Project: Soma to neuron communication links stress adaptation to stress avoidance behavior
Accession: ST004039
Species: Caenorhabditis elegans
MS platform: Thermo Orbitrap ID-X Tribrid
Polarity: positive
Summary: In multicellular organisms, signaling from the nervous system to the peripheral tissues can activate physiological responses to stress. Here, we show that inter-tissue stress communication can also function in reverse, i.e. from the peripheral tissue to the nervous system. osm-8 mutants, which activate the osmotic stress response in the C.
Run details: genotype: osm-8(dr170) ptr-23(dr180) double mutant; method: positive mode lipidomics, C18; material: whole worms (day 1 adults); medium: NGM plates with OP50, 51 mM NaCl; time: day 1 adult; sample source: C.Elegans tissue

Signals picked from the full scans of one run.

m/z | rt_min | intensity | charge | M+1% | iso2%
900.5588 | 3.92 | 2.8e5 | 1 | 51 | -
444.4047 | 3.92 | 2.3e5 | - | - | -
531.2740 | 3.92 | 1.8e5 | - | - | -
898.5436 | 3.92 | 1.7e5 | 1 | 55 | -
854.0029 | 3.94 | 4.9e5 | 2 | 71 | -
858.5494 | 3.94 | 4.4e5 | 1 | 51 | -
584.4733 | 3.94 | 2.6e5 | - | - | -
569.6713 | 3.94 | 2.0e5 | 3 | 79 | -
973.1419 | 3.94 | 1.6e5 | 2 | 175 | -
714.4713 | 3.97 | 7.6e5 | - | - | -
986.6334 | 3.97 | 7.2e5 | - | - | -
828.5384 | 3.97 | 5.9e5 | 1 | 52 | -
658.0913 | 3.97 | 5.4e5 | 3 | 72 | -
803.9951 | 3.97 | 3.3e5 | 2 | 123 | -
832.5120 | 3.97 | 3.2e5 | 1 | 53 | -
256.2635 | 3.97 | 2.7e5 | - | - | -
1071.2067 | 3.97 | 2.5e5 | - | - | -
905.5577 | 3.97 | 2.4e5 | 1 | 71 | -
714.1389 | 3.97 | 2.3e5 | - | - | -
536.1068 | 3.97 | 2.2e5 | - | - | -
714.8076 | 3.97 | 2.1e5 | - | - | -
676.4182 | 3.99 | 8.5e5 | 1 | 35 | -
592.3972 | 3.99 | 3.2e5 | - | - | -
790.5226 | 3.99 | 2.2e5 | - | - | -
554.1760 | 3.99 | 2.1e5 | - | - | -
782.4968 | 3.99 | 2.0e5 | - | - | -
776.5070 | 3.99 | 1.9e5 | - | - | -
660.4234 | 4.02 | 8.6e5 | - | - | -
678.4345 | 4.02 | 6.0e5 | 1 | 39 | -
622.4078 | 4.02 | 5.4e5 | 1 | 34 | -
832.5336 | 4.02 | 4.8e5 | 1 | 53 | 29
878.5542 | 4.02 | 4.6e5 | 1 | 46 | -
632.3919 | 4.02 | 4.1e5 | 1 | 39 | -
512.4673 | 4.02 | 3.8e5 | - | - | -
540.4469 | 4.02 | 3.3e5 | 1 | 28 | -
762.4912 | 4.02 | 2.3e5 | - | - | -
326.3054 | 4.02 | 2.2e5 | - | - | -
550.3866 | 4.04 | 1.3e6 | 1 | 29 | -
854.5538 | 4.04 | 1.1e6 | - | - | -
452.3135 | 4.04 | 5.7e5 | - | - | -
353.3414 | 4.04 | 5.2e5 | 1 | 39 | -
870.5487 | 4.07 | 1.7e6 | 1 | 50 | -
726.4704 | 4.07 | 1.3e6 | 1 | 50 | -
347.2944 | 4.07 | 1.9e5 | - | - | -
423.3831 | 4.07 | 1.9e5 | - | - | -
566.3450 | 4.07 | 1.7e5 | - | - | -
951.1288 | 4.09 | 1.6e6 | 2 | 93 | -
448.3631 | 4.09 | 1.6e6 | 1 | 27 | -
852.5381 | 4.09 | 1.6e6 | 1 | 50 | -
501.3421 | 4.09 | 1.4e6 | 1 | 27 | -
588.4468 | 4.09 | 1.3e6 | 1 | 32 | -
634.4219 | 4.09 | 1.0e6 | 3 | 133 | -
441.3210 | 4.09 | 9.9e5 | 1 | 26 | -
814.5229 | 4.09 | 7.4e5 | 1 | 43 | -
544.3843 | 4.09 | 5.8e5 | - | - | -
331.2056 | 4.09 | 5.0e5 | - | - | -
476.3192 | 4.09 | 5.0e5 | - | - | -
381.2996 | 4.09 | 5.0e5 | - | - | -
476.3945 | 4.09 | 4.8e5 | - | - | -
354.3366 | 4.09 | 4.4e5 | - | - | -
560.4154 | 4.09 | 4.2e5 | - | - | -
384.3471 | 4.09 | 3.7e5 | - | - | -
476.5696 | 4.09 | 3.2e5 | - | - | -
539.2979 | 4.09 | 3.0e5 | - | - | -
715.4742 | 4.09 | 2.8e5 | - | - | -
770.4962 | 4.09 | 2.4e5 | 1 | 55 | -
862.5060 | 4.09 | 2.2e5 | 1 | 65 | -
578.0393 | 4.12 | 1.7e6 | 3 | 90 | -
453.3184 | 4.12 | 1.4e6 | 1 | 21 | -
413.3260 | 4.12 | 1.3e6 | 1 | 28 | -
431.3366 | 4.12 | 7.6e5 | - | - | -
830.5180 | 4.12 | 6.7e5 | 1 | 44 | -
1069.6815 | 4.12 | 6.3e5 | 1 | 72 | 44
602.4625 | 4.12 | 5.2e5 | - | - | -
535.3441 | 4.12 | 4.6e5 | 2 | 80 | -
816.5388 | 4.12 | 4.3e5 | 1 | 44 | -
440.4096 | 4.12 | 4.2e5 | - | - | -
434.0321 | 4.12 | 4.0e5 | - | - | -
442.3889 | 4.12 | 2.8e5 | - | - | -
808.5119 | 4.12 | 2.2e5 | 1 | 55 | -
882.5481 | 4.12 | 1.9e5 | 1 | 48 | -
347.2261 | 4.12 | 1.8e5 | - | - | -
918.5695 | 4.12 | 1.6e5 | 1 | 65 | -
700.4545 | 4.14 | 1.7e6 | 1 | 50 | -
676.4546 | 4.14 | 7.8e5 | 1 | 38 | -
872.5635 | 4.14 | 7.7e5 | 1 | 56 | -
728.4865 | 4.14 | 6.3e5 | 1 | 56 | -
820.5125 | 4.14 | 4.3e5 | 1 | 52 | -
433.7812 | 4.14 | 3.5e5 | 2 | 72 | -
367.2266 | 4.14 | 3.3e5 | - | - | -
476.0680 | 4.14 | 2.9e5 | - | - | -
580.3597 | 4.14 | 1.9e5 | - | - | -
658.4078 | 4.14 | 1.9e5 | - | - | -
900.5339 | 4.17 | 1.0e6 | 1 | 52 | -
842.5313 | 4.17 | 6.6e5 | - | - | -
1133.7206 | 4.17 | 5.8e5 | 1 | 91 | -
567.3637 | 4.17 | 5.4e5 | 2 | 70 | -
855.5573 | 4.17 | 5.3e5 | - | - | -
508.3393 | 4.17 | 4.9e5 | - | - | -
450.7710 | 4.17 | 4.2e5 | - | - | -
664.4184 | 4.17 | 2.1e5 | - | - | -
721.1151 | 4.17 | 2.0e5 | - | - | -
840.5165 | 4.19 | 1.6e6 | 1 | 45 | -
509.3443 | 4.19 | 4.9e5 | - | - | -
860.5643 | 4.19 | 4.1e5 | 1 | 47 | -
738.4705 | 4.19 | 2.9e5 | - | - | -
1080.1655 | 4.19 | 2.9e5 | - | - | -
720.4459 | 4.19 | 2.7e5 | 1 | 33 | -
282.2791 | 4.19 | 2.5e5 | - | - | -
880.5083 | 4.19 | 2.2e5 | 1 | 64 | -
616.3666 | 4.19 | 1.9e5 | - | - | -
372.3470 | 4.19 | 1.6e5 | - | - | -
844.5695 | 4.19 | 1.6e5 | 1 | 62 | -
532.4206 | 4.19 | 1.6e5 | - | - | -
498.4516 | 4.19 | 1.6e5 | - | - | -
846.5489 | 4.22 | 6.4e5 | 1 | 50 | 21
504.3894 | 4.22 | 3.4e5 | - | - | -
750.4901 | 4.22 | 2.2e5 | - | - | -
716.4865 | 4.22 | 1.9e5 | - | - | -
778.5021 | 4.22 | 1.7e5 | - | - | -
868.0596 | 4.25 | 6.8e5 | - | - | -
606.4125 | 4.25 | 2.6e5 | - | - | -
804.5379 | 4.25 | 2.5e5 | 1 | 54 | -
880.5690 | 4.25 | 1.7e5 | 1 | 50 | -
521.6570 | 4.27 | 9.1e5 | 3 | 88 | -
702.4704 | 4.27 | 3.3e5 | 1 | 46 | -
395.3516 | 4.27 | 2.5e5 | - | - | -
1030.1577 | 4.27 | 2.5e5 | 2 | 103 | -
758.4967 | 4.27 | 2.4e5 | 1 | 48 | -
391.4947 | 4.27 | 2.2e5 | - | - | -
720.7806 | 4.27 | 2.1e5 | - | - | -
391.7455 | 4.27 | 2.0e5 | - | - | -
480.3447 | 4.30 | 1.2e6 | - | - | -
606.3762 | 4.30 | 5.8e5 | 1 | 33 | -
840.5382 | 4.30 | 5.4e5 | 1 | 50 | -
1080.6678 | 4.30 | 3.0e5 | 2 | 75 | -
538.3866 | 4.30 | 2.8e5 | - | - | -
939.0781 | 4.30 | 2.1e5 | - | - | -
718.4652 | 4.30 | 1.9e5 | 1 | 42 | -
842.5541 | 4.32 | 3.3e5 | 1 | 63 | -
752.1495 | 4.32 | 2.7e5 | - | - | -
995.5926 | 4.32 | 2.6e5 | 2 | 129 | -
752.8180 | 4.32 | 2.2e5 | - | - | -
664.0642 | 4.32 | 1.9e5 | 3 | 104 | -
834.5278 | 4.35 | 1.1e6 | 1 | 49 | -
796.5122 | 4.35 | 7.9e5 | 1 | 45 | -
752.4850 | 4.35 | 6.7e5 | - | - | -
830.5538 | 4.35 | 6.7e5 | 1 | 53 | -
816.5170 | 4.35 | 4.5e5 | 1 | 51 | -
792.5381 | 4.35 | 3.4e5 | 1 | 49 | -
1128.2228 | 4.35 | 3.2e5 | 2 | 80 | -
398.3991 | 4.35 | 2.8e5 | - | - | -
398.3628 | 4.35 | 1.9e5 | - | - | -
484.4359 | 4.35 | 1.7e5 | - | - | -
687.1074 | 4.35 | 1.6e5 | - | - | -
608.3919 | 4.37 | 3.1e5 | - | - | -
664.4547 | 4.37 | 1.6e5 | - | - | -
444.3683 | 4.40 | 9.4e5 | - | - | -
421.2922 | 4.40 | 4.0e5 | - | - | -
269.1747 | 4.40 | 2.9e5 | - | - | -
287.1853 | 4.40 | 2.6e5 | - | - | -
510.3915 | 4.40 | 2.4e5 | - | - | -
431.3841 | 4.40 | 2.1e5 | - | - | -
858.5841 | 4.40 | 2.0e5 | 1 | 45 | -
486.4153 | 4.40 | 1.6e5 | - | - | -
776.5437 | 4.40 | 1.6e5 | - | - | -
945.5844 | 4.42 | 2.8e5 | 2 | 96 | -
753.4890 | 4.42 | 1.7e5 | - | - | -
496.3398 | 4.45 | 5.3e5 | - | - | -
874.5798 | 4.45 | 5.1e5 | 1 | 59 | -
355.2267 | 4.45 | 3.9e5 | - | - | -
822.5283 | 4.47 | 4.8e5 | 1 | 48 | -
786.5280 | 4.47 | 4.0e5 | - | - | -
860.5428 | 4.50 | 1.3e6 | - | - | -
766.5016 | 4.50 | 7.3e5 | 1 | 38 | -
884.5644 | 4.50 | 5.5e5 | 1 | 55 | -
488.3111 | 4.50 | 4.4e5 | - | - | -
646.4071 | 4.50 | 4.2e5 | - | - | -
856.5682 | 4.55 | 5.3e5 | 1 | 56 | -
740.4859 | 4.55 | 5.3e5 | 1 | 45 | -
861.5464 | 4.57 | 7.7e5 | - | - | -
496.3397 | 4.57 | 6.5e5 | - | - | -
784.5121 | 4.57 | 5.0e5 | 1 | 46 | -
886.5782 | 4.57 | 2.9e5 | - | - | -
754.5014 | 4.57 | 2.4e5 | - | - | -
326.3053 | 4.57 | 2.1e5 | - | - | -
353.3050 | 4.57 | 2.0e5 | - | - | -
842.5323 | 4.60 | 1.2e6 | 1 | 51 | -
444.3683 | 4.60 | 6.7e5 | 1 | 27 | -
1092.7182 | 4.60 | 6.0e5 | 2 | 141 | -
728.8143 | 4.60 | 5.9e5 | 3 | 158 | -
810.5277 | 4.60 | 5.2e5 | 1 | 59 | -
421.2925 | 4.60 | 4.1e5 | - | - | -
676.9333 | 4.60 | 3.8e5 | 2 | 95 | -
504.5760 | 4.60 | 3.8e5 | 2 | 64 | -
547.1134 | 4.60 | 3.6e5 | 2 | 53 | -
546.8626 | 4.60 | 3.1e5 | 2 | 85 | -
1352.8598 | 4.60 | 2.6e5 | 1 | 77 | -
792.5176 | 4.60 | 2.5e5 | 1 | 57 | -
416.3369 | 4.60 | 1.7e5 | - | - | -
1008.6462 | 4.63 | 1.9e6 | - | - | -
1009.1476 | 4.63 | 1.1e6 | 1 | 19 | -
672.4325 | 4.63 | 1.1e6 | 3 | 110 | -
818.5543 | 4.63 | 1.0e6 | 1 | 50 | -
504.8267 | 4.63 | 3.2e5 | - | - | -
673.4354 | 4.63 | 3.1e5 | - | - | -
814.8386 | 4.63 | 2.3e5 | 3 | 98 | -
1222.2568 | 4.63 | 2.0e5 | - | - | -
474.3134 | 4.65 | 8.9e5 | 1 | 31 | -
385.2373 | 4.65 | 3.8e5 | - | - | -
742.5021 | 4.65 | 3.1e5 | 1 | 42 | -
532.3661 | 4.65 | 2.6e5 | - | - | -
775.5310 | 4.65 | 2.6e5 | - | - | -
561.4179 | 4.65 | 2.5e5 | - | - | -
812.5435 | 4.68 | 9.6e5 | 1 | 51 | -
519.3710 | 4.68 | 6.9e5 | 1 | 27 | -
367.2267 | 4.68 | 2.6e5 | - | - | -
491.3401 | 4.68 | 2.4e5 | - | - | -
902.3940 | 4.70 | 1.1e6 | 1 | 53 | 17
802.5593 | 4.70 | 6.7e5 | 1 | 44 | 16
885.3668 | 4.70 | 3.3e5 | - | - | -
760.5123 | 4.70 | 2.6e5 | 1 | 46 | -
930.4255 | 4.70 | 2.5e5 | 1 | 66 | -
768.5168 | 4.70 | 2.4e5 | 1 | 50 | -
628.1945 | 4.70 | 1.9e5 | - | - | -
456.4045 | 4.73 | 3.0e5 | - | - | -
774.5277 | 4.75 | 5.5e5 | - | - | -
1008.1444 | 4.78 | 1.5e6 | - | - | -
673.1009 | 4.78 | 7.9e5 | - | - | -
1009.6490 | 4.78 | 4.6e5 | - | - | -
526.4461 | 4.78 | 3.1e5 | - | - | -
635.4103 | 4.78 | 2.2e5 | - | - | -
787.5312 | 4.78 | 1.8e5 | - | - | -
1269.8120 | 4.78 | 1.8e5 | - | - | -
818.5327 | 4.80 | 1.2e6 | 1 | 55 | -
616.0498 | 4.80 | 9.2e5 | 3 | 113 | -
780.5171 | 4.80 | 8.6e5 | 1 | 39 | -
782.5327 | 4.80 | 4.5e5 | - | - | -
457.2865 | 4.80 | 3.9e5 | - | - | -
846.8762 | 4.80 | 2.4e5 | - | - | -
758.4564 | 4.80 | 2.1e5 | 3 | 96 | -
330.1911 | 4.80 | 1.9e5 | - | - | -
462.5401 | 4.80 | 1.7e5 | - | - | -
676.9333 | 4.83 | 5.6e5 | 2 | 67 | -
840.5160 | 4.83 | 4.2e5 | 1 | 61 | -
1352.8597 | 4.83 | 3.4e5 | 1 | 70 | -
1137.1814 | 4.83 | 3.2e5 | 2 | 75 | -
462.2892 | 4.83 | 2.2e5 | - | - | -
422.2747 | 4.83 | 2.2e5 | - | - | -
798.5279 | 4.85 | 1.5e6 | 1 | 49 | -
816.5746 | 4.85 | 6.9e5 | 1 | 56 | 15
708.9531 | 4.85 | 4.8e5 | 2 | 102 | -
380.2278 | 4.85 | 4.4e5 | - | - | -
762.5277 | 4.85 | 3.5e5 | 1 | 46 | -
341.1569 | 4.85 | 3.3e5 | - | - | -
297.2787 | 4.85 | 2.9e5 | - | - | -
395.3882 | 4.85 | 2.7e5 | - | - | -
1416.8992 | 4.85 | 2.2e5 | - | - | -
401.1780 | 4.85 | 1.6e5 | - | - | -
832.5697 | 4.88 | 1.6e6 | 1 | 45 | 11
1183.7128 | 4.88 | 8.8e5 | 1 | 62 | 46
592.3597 | 4.88 | 7.0e5 | 2 | 62 | -
392.2278 | 4.88 | 4.8e5 | - | - | -
820.5116 | 4.88 | 4.7e5 | 1 | 47 | -
449.3374 | 4.88 | 3.9e5 | - | - | -
845.5518 | 4.88 | 3.6e5 | - | - | -
339.1413 | 4.88 | 3.3e5 | - | - | -
320.2067 | 4.88 | 3.1e5 | - | - | -
397.1831 | 4.88 | 3.0e5 | - | - | -
295.1150 | 4.88 | 2.9e5 | - | - | -
329.1569 | 4.88 | 2.9e5 | - | - | -
385.1832 | 4.88 | 2.9e5 | - | - | -
383.1676 | 4.88 | 2.7e5 | - | - | -
357.1519 | 4.88 | 2.5e5 | - | - | -
884.5399 | 4.88 | 2.5e5 | - | - | -
443.2250 | 4.88 | 2.4e5 | - | - | -
399.1988 | 4.88 | 2.4e5 | - | - | -
438.2696 | 4.88 | 2.3e5 | - | - | -
864.5143 | 4.88 | 2.3e5 | - | - | -
345.1519 | 4.88 | 2.2e5 | - | - | -
381.1883 | 4.88 | 2.2e5 | - | - | -
323.1463 | 4.88 | 2.2e5 | - | - | -
441.2093 | 4.88 | 2.1e5 | - | - | -
425.2145 | 4.88 | 2.0e5 | - | - | -
415.1938 | 4.88 | 2.0e5 | - | - | -
455.2251 | 4.88 | 2.0e5 | - | - | -
369.1883 | 4.88 | 2.0e5 | - | - | -
803.5426 | 4.88 | 2.0e5 | - | - | -
297.1306 | 4.88 | 1.8e5 | - | - | -
430.2434 | 4.88 | 1.7e5 | - | - | -
499.2513 | 4.88 | 1.7e5 | - | - | -
459.2199 | 4.88 | 1.6e5 | - | - | -
844.5702 | 4.88 | 1.6e5 | - | - | -
431.1887 | 4.88 | 1.6e5 | - | - | -
403.1937 | 4.88 | 1.6e5 | - | - | -
521.2905 | 4.90 | 7.1e5 | 1 | 36 | 70
417.2899 | 4.90 | 7.0e5 | 1 | 26 | -
452.2489 | 4.90 | 2.4e5 | - | - | -
353.1569 | 4.90 | 2.2e5 | - | - | -
279.3045 | 4.93 | 1.7e6 | 1 | 23 | -
357.3362 | 4.93 | 1.5e6 | 1 | 23 | -
402.3940 | 4.93 | 1.2e6 | 1 | 32 | -
339.3256 | 4.93 | 8.5e5 | - | - | -
297.3151 | 4.93 | 7.4e5 | - | - | -
413.3048 | 4.93 | 7.0e5 | - | - | -
455.3342 | 4.93 | 2.8e5 | - | - | -
769.5950 | 4.93 | 2.7e5 | - | - | -
552.4023 | 4.93 | 2.6e5 | - | - | -
733.5724 | 4.95 | 2.6e5 | - | - | -
377.3025 | 4.95 | 2.5e5 | - | - | -
1087.1741 | 4.95 | 2.1e5 | 2 | 115 | -
888.5959 | 4.95 | 1.7e5 | - | - | -
295.2994 | 4.98 | 1.6e6 | 1 | 21 | -
862.5589 | 4.98 | 1.2e6 | 1 | 54 | -
800.5437 | 4.98 | 1.0e6 | 1 | 49 | -
360.2320 | 4.98 | 7.1e5 | 1 | 22 | -
355.3206 | 4.98 | 6.5e5 | - | - | -
788.5434 | 4.98 | 5.9e5 | - | - | -
400.3784 | 4.98 | 5.2e5 | - | - | -
284.2947 | 5.01 | 1.2e6 | - | - | -
290.1961 | 5.01 | 2.3e5 | - | - | -
756.5173 | 5.01 | 2.1e5 | 1 | 47 | -
480.3447 | 5.03 | 4.0e5 | - | - | -
412.4148 | 5.06 | 3.8e5 | - | - | -
789.5470 | 5.06 | 2.7e5 | - | - | -
790.5231 | 5.06 | 2.7e5 | 1 | 55 | -
468.4408 | 5.06 | 2.1e5 | - | - | -
529.3440 | 5.08 | 9.2e5 | 1 | 30 | -
458.3263 | 5.08 | 3.0e5 | - | - | -
574.4024 | 5.08 | 2.8e5 | - | - | -
770.5329 | 5.08 | 2.5e5 | 1 | 54 | -
616.4491 | 5.08 | 1.8e5 | - | - | -
617.6570 | 5.11 | 1.9e5 | - | - | -
399.3256 | 5.11 | 1.8e5 | - | - | -
814.5591 | 5.13 | 1.8e6 | 1 | 51 | -
510.3552 | 5.13 | 1.4e6 | 1 | 26 | -
482.3604 | 5.13 | 2.5e5 | - | - | -
310.3104 | 5.13 | 1.6e5 | - | - | -
806.5336 | 5.16 | 8.3e5 | 1 | 54 | -
844.5482 | 5.16 | 6.7e5 | - | - | -
432.3318 | 5.16 | 4.3e5 | - | - | -
716.4006 | 5.18 | 9.6e5 | 1 | 46 | 15
744.4321 | 5.18 | 9.0e5 | 1 | 48 | 13
776.5434 | 5.18 | 6.9e5 | 1 | 60 | 14
823.2070 | 5.18 | 3.4e5 | 3 | 119 | -
617.9079 | 5.18 | 3.3e5 | 2 | 50 | -
618.1585 | 5.18 | 2.8e5 | - | - | -
1234.3073 | 5.18 | 2.3e5 | 2 | 137 | -
721.3563 | 5.18 | 1.9e5 | - | - | -
767.1590 | 5.21 | 7.8e5 | - | - | -
1149.7335 | 5.21 | 7.1e5 | 2 | 121 | -
757.4267 | 5.21 | 3.9e5 | 1 | 44 | -
355.2842 | 5.23 | 1.8e6 | 1 | 26 | -
400.3420 | 5.23 | 6.6e5 | 1 | 20 | -
377.2661 | 5.23 | 5.7e5 | 1 | 38 | -
767.4931 | 5.23 | 4.9e5 | 3 | 70 | -
512.3943 | 5.23 | 4.9e5 | - | - | -
868.5692 | 5.23 | 3.3e5 | 1 | 47 | -
874.5800 | 5.23 | 2.5e5 | 1 | 53 | -
864.5736 | 5.26 | 3.6e5 | 1 | 59 | -
455.2789 | 5.26 | 2.2e5 | - | - | -
747.5881 | 5.26 | 2.0e5 | - | - | -
402.2849 | 5.26 | 1.7e5 | - | - | -
376.1965 | 5.26 | 1.7e5 | - | - | -
785.5156 | 5.26 | 1.6e5 | - | - | -
772.4906 | 5.28 | 4.1e5 | 1 | 55 | -
470.4203 | 5.28 | 2.1e5 | - | - | -
746.4965 | 5.28 | 1.9e5 | - | - | -
368.4250 | 5.31 | 3.7e5 | - | - | -
758.5326 | 5.31 | 3.5e5 | 1 | 49 | -
748.4908 | 5.31 | 3.0e5 | 1 | 41 | -
412.3784 | 5.33 | 1.4e6 | 1 | 25 | -
772.5123 | 5.33 | 3.8e5 | - | - | -
480.2801 | 5.33 | 2.0e5 | - | - | -
425.3049 | 5.36 | 2.7e5 | - | - | -
819.0243 | 5.39 | 3.2e5 | 1 | 47 | -
359.3155 | 5.39 | 3.0e5 | - | - | -
575.6212 | 5.41 | 3.0e5 | - | - | -
783.5363 | 5.41 | 2.4e5 | - | - | -
766.8246 | 5.44 | 6.4e5 | - | - | -
794.5327 | 5.44 | 3.7e5 | 1 | 62 | -
575.3702 | 5.44 | 2.7e5 | 2 | 92 | -
803.5425 | 5.44 | 2.6e5 | 1 | 61 | -
478.3889 | 5.46 | 1.2e6 | 1 | 35 | -
1065.1600 | 5.46 | 8.5e5 | 2 | 115 | -
710.4427 | 5.46 | 6.2e5 | 3 | 104 | -
861.5454 | 5.46 | 4.4e5 | - | - | -
813.5467 | 5.46 | 4.2e5 | - | - | -
492.4045 | 5.46 | 3.5e5 | 1 | 33 | -
464.3731 | 5.46 | 2.3e5 | - | - | -
450.3574 | 5.46 | 2.3e5 | - | - | -
261.1485 | 5.46 | 2.2e5 | - | - | -
429.2398 | 5.46 | 2.0e5 | - | - | -
533.0838 | 5.46 | 2.0e5 | - | - | -
533.3338 | 5.46 | 1.9e5 | - | - | -
379.2817 | 5.49 | 1.8e6 | 1 | 24 | -
402.3575 | 5.49 | 1.3e6 | 1 | 19 | -
588.4468 | 5.49 | 1.1e6 | 1 | 32 | -
796.5484 | 5.49 | 5.7e5 | 1 | 48 | -
593.4021 | 5.49 | 4.7e5 | 1 | 31 | -
